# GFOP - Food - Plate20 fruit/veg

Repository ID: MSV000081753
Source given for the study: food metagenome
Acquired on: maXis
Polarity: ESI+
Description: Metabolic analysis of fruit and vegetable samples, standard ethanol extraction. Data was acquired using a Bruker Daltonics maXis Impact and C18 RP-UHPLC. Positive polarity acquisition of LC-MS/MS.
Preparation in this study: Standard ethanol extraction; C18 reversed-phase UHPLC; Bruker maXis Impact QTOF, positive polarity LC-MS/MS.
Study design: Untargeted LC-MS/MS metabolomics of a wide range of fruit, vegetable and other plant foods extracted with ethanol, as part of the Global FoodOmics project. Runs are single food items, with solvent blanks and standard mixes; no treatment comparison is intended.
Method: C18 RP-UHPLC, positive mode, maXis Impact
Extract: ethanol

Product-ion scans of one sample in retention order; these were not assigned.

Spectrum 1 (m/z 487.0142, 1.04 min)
strong (>30%): 391.0939 130.0658
medium (5-30%): 392.0951 185.0432 229.0405 342.9732 207.0592 131.0678 208.0606 203.0546 289.0480 393.0905 152.0485 332.9620

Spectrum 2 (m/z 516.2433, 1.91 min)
strong (>30%): 221.0824 457.1714
medium (5-30%): 458.1750 516.2470 222.0855 177.0549
weak (<5%): 127.0401

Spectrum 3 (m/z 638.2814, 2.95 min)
strong (>30%): 221.0820 579.2081
medium (5-30%): 638.2803 222.0856 580.2114
weak (<5%): 581.2127 223.0886 177.0560

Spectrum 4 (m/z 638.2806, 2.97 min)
strong (>30%): 221.0820
medium (5-30%): 579.2077 638.2802 222.0854 580.2086
weak (<5%): 177.0562 581.2128 145.0293

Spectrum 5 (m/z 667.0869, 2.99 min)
strong (>30%): 622.0293
medium (5-30%): 221.0817 623.0329 609.2194
weak (<5%): 222.0823 624.0311 610.2277 540.0084 477.9943 558.0234

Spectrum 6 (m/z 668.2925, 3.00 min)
strong (>30%): 622.0296 221.0812
medium (5-30%): 668.2898 609.2192 623.0294 222.0849 540.0099 610.2236
weak (<5%): 177.0559 621.9368 477.9914 624.0315 558.0256 151.8235 611.2236 221.0231

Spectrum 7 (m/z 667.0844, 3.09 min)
strong (>30%): 622.0303
medium (5-30%): 623.0351 221.0797
weak (<5%): 609.2169 540.0001 624.0324 222.0831 477.9838

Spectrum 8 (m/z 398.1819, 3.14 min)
strong (>30%): 339.1095 251.0918 250.0853 204.0790
medium (5-30%): 340.1122 232.0731 178.0632 249.0764 252.0939 165.0554 207.0637 205.0825 222.0544 205.0549
weak (<5%): 132.0601 175.0340 220.0703 219.0698

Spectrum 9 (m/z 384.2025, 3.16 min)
strong (>30%): 251.0924
medium (5-30%): 252.0951 325.1292 175.0397 207.0662
weak (<5%): 95.0860 147.0447 207.1410 123.0821 176.0436 236.0712 253.0975 326.1335 384.2032 208.0696 149.0991 119.0466

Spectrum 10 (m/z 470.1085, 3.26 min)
strong (>30%): 162.0381
medium (5-30%): 163.0432 232.0699 164.0355 411.1968
weak (<5%): 147.0207

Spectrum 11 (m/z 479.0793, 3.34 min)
strong (>30%): 221.0824
medium (5-30%): 222.0853 130.0660 206.0523 177.0559 189.0485
weak (<5%): 417.1545 145.0280 223.0878 117.0582 147.0551 156.0700 207.0551 160.0821 205.0451 418.1611 131.0700 237.0687

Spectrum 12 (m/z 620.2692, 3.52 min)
strong (>30%): 540.0051 561.1962 381.1346 477.9901 558.0165
medium (5-30%): 475.9938 393.9705 620.2689 455.9879 543.1866 562.2026 415.9747 413.9775 331.9534 399.1456 541.0093 382.1385 351.9615

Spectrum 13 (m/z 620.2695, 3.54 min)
strong (>30%): 540.0070 477.9904 558.0167
medium (5-30%): 475.9933 455.9877 393.9703 413.9774 415.9730 541.0085 331.9553 561.1981 381.1345 620.2739 351.9633 251.0916 289.9434 457.9841
weak (<5%): 543.1857

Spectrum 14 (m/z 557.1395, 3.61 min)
strong (>30%): 192.0491 160.0222
medium (5-30%): 193.0518 161.0235
weak (<5%): 221.0825 159.0675 162.0190 207.0671 194.0425

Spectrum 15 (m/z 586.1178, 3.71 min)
strong (>30%): 192.0488 160.0226
medium (5-30%): 193.0513 161.0260 194.0470 127.0407 159.0705
weak (<5%): 159.0317 558.0304 145.0546 162.0161

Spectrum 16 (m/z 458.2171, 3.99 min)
strong (>30%): 381.1349 399.1454
medium (5-30%): 369.1328 382.1429 400.1451 366.1107 309.1132 458.2133 277.1180 305.1189
weak (<5%): 367.1203 370.1397 381.0783 294.0943 221.0805 290.0985 249.0859 137.0568

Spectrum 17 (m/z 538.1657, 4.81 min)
strong (>30%): 345.0941
medium (5-30%): 376.1121 346.0982 377.1144 538.1638 347.0916
weak (<5%): 344.0845 387.1104 507.1461 378.1124 388.1155 361.0925 508.1529 348.0972

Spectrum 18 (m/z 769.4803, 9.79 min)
strong (>30%): 184.0744
medium (5-30%): 769.4863
weak (<5%): 643.4544 645.4719 627.4529 767.4572 289.1835 647.4751 531.4078 647.4285 611.4763 641.4539 491.2598

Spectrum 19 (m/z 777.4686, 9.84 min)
strong (>30%): 184.0743 651.4595
medium (5-30%): 777.4673 652.4645 185.0778 653.4775
weak (<5%): 649.4418 633.4435 203.0580 761.4641 186.0815 148.9988

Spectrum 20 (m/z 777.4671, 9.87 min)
strong (>30%): 184.0738 651.4581
medium (5-30%): 777.4715 652.4642 185.0786 649.4473 653.4670
weak (<5%): 148.9980 775.4445 654.4705 650.4464 81.0710

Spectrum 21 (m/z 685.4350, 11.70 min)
strong (>30%): 685.4362

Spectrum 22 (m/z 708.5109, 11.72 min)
strong (>30%): 607.3917 663.4548 551.3300 608.3928 495.2635 664.4580 552.3306
medium (5-30%): 496.2698 665.4634 609.3932 553.3375 440.2156
weak (<5%): 439.2009 708.5092

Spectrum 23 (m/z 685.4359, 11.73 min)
strong (>30%): 685.4357
weak (<5%): 665.4619

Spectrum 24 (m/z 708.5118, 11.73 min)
strong (>30%): 607.3917 663.4543 551.3290 495.2671 664.4583 608.3943 552.3331
medium (5-30%): 496.2711 609.3981 439.2057 665.4568 553.3320
weak (<5%): 708.5118 554.3354 497.2746 551.2352 363.1726 610.3975

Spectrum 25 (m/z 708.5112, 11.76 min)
strong (>30%): 551.3286 607.3912 663.4515 495.2677 608.3950 664.4557 552.3319
medium (5-30%): 496.2695 665.4639 439.2022 553.3338 609.3991 497.2758
weak (<5%): 440.2084 708.5058 686.1210 610.4031 686.4540

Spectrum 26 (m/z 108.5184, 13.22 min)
strong (>30%): 57.9378 88.0057 106.0172 101.9470 97.0119 102.9567 92.9443
